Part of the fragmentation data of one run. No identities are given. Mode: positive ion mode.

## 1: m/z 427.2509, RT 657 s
411.201 | 46
410.299 | 316
409.271 | 1000
408.324 | 126
408.125 | 120
407.274 | 128
391.188 | 48
382.177 | 35
365.160 | 34
363.115 | 29
338.162 | 36
329.179 | 41
325.244 | 82
324.319 | 244
315.055 | 40
314.079 | 55
313.145 | 75
294.147 | 33
285.211 | 31
283.157 | 74
267.109 | 40
228.096 | 48

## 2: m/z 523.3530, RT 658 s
521.287 | 605
507.231 | 195
506.232 | 740
505.289 | 994
504.278 | 592
503.311 | 352
487.083 | 146
481.204 | 149
480.267 | 351
479.221 | 1000
478.240 | 270
477.216 | 182
463.342 | 146
461.266 | 249
445.252 | 787
425.166 | 147
423.108 | 143
405.289 | 138
397.089 | 191
313.220 | 142
265.082 | 345
184.037 | 135

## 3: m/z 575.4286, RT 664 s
557.190 | 27
556.281 | 31
531.225 | 46
530.160 | 21
496.291 | 52
495.275 | 247
487.195 | 21
471.280 | 38
464.220 | 20
463.193 | 37
457.328 | 33
456.315 | 258
455.324 | 1000
445.195 | 21
239.060 | 22

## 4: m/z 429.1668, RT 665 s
418.360 | 126
412.262 | 94
411.245 | 586
410.296 | 393
409.254 | 993
397.196 | 118
393.180 | 115
369.137 | 93
367.147 | 115
349.053 | 70
325.352 | 123
324.290 | 164
315.059 | 137
312.284 | 113
311.269 | 1000
303.220 | 72
296.147 | 74
285.961 | 76
285.140 | 130
247.165 | 387
217.211 | 74
176.107 | 143

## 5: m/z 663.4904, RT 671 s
647.333 | 23
646.338 | 57
645.277 | 30
607.309 | 25
584.254 | 29
583.238 | 53
551.264 | 27
545.340 | 116
544.314 | 471
543.306 | 1000

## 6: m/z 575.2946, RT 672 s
575.302 | 298
559.208 | 182
558.340 | 169
557.118 | 344
556.194 | 261
533.165 | 160
532.201 | 302
531.181 | 1000
530.210 | 213
529.307 | 119
513.217 | 195
495.280 | 200
488.241 | 124
487.243 | 478
467.124 | 93
463.228 | 222
456.344 | 121
455.303 | 536
445.252 | 129
393.256 | 87
313.134 | 125
285.023 | 90

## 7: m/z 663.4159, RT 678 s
646.318 | 240
645.353 | 134
644.515 | 62
644.291 | 159
643.373 | 76
608.276 | 68
607.360 | 145
583.321 | 119
551.259 | 186
550.244 | 513
549.250 | 1000
544.318 | 242
543.379 | 453
482.255 | 45
481.230 | 86
477.157 | 46
450.212 | 84
449.268 | 253
407.164 | 52
338.158 | 58
337.197 | 122
336.157 | 697

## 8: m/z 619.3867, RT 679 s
617.434 | 149
610.220 | 155
603.222 | 460
602.578 | 111
602.255 | 504
601.287 | 759
600.432 | 174
600.256 | 461
583.307 | 109
578.127 | 172
577.349 | 224
576.354 | 108
575.219 | 268
574.237 | 175
573.409 | 113
556.199 | 127
500.352 | 413
499.292 | 1000
438.311 | 145
437.187 | 410
431.241 | 110
313.111 | 205

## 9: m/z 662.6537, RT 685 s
551.236 | 51
550.206 | 278
549.231 | 1000
450.252 | 64
449.206 | 233
355.111 | 43
354.147 | 85
337.139 | 204
336.143 | 591
236.034 | 20
218.108 | 70

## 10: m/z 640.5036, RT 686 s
638.843 | 28
624.294 | 29
623.229 | 40
614.291 | 28
613.219 | 39
612.302 | 225
528.230 | 182
527.210 | 361
526.875 | 48
513.304 | 27
497.530 | 42
446.059 | 26
445.163 | 65
428.184 | 136
427.197 | 258
359.116 | 28
345.210 | 24
215.145 | 71
214.100 | 419
197.118 | 143
196.113 | 1000
186.143 | 53

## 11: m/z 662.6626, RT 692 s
646.386 | 121
645.310 | 67
644.227 | 43
644.025 | 56
643.295 | 102
622.221 | 45
607.293 | 149
551.205 | 202
550.255 | 434
549.256 | 1000
543.321 | 41
496.362 | 65
495.263 | 50
467.141 | 55
451.164 | 41
450.273 | 85
449.194 | 253
354.158 | 85
337.173 | 225
336.145 | 633
332.144 | 41
218.087 | 90

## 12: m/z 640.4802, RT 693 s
624.279 | 199
623.387 | 262
622.292 | 444
621.251 | 389
613.232 | 106
612.331 | 153
612.089 | 158
605.281 | 166
603.252 | 147
595.217 | 173
528.248 | 126
527.186 | 353
489.270 | 143
487.280 | 106
459.088 | 103
445.198 | 143
427.210 | 427
352.162 | 117
345.103 | 273
283.096 | 208
214.087 | 337
196.115 | 1000

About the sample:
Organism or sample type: Fungi
Mass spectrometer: amaZon X
Preparation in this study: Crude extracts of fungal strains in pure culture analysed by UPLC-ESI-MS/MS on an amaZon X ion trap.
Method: UPLC-ESI-MS/MS, amaZon X
Material: crude extract of pure fungal culture
Setting: root endosphere isolate
Project: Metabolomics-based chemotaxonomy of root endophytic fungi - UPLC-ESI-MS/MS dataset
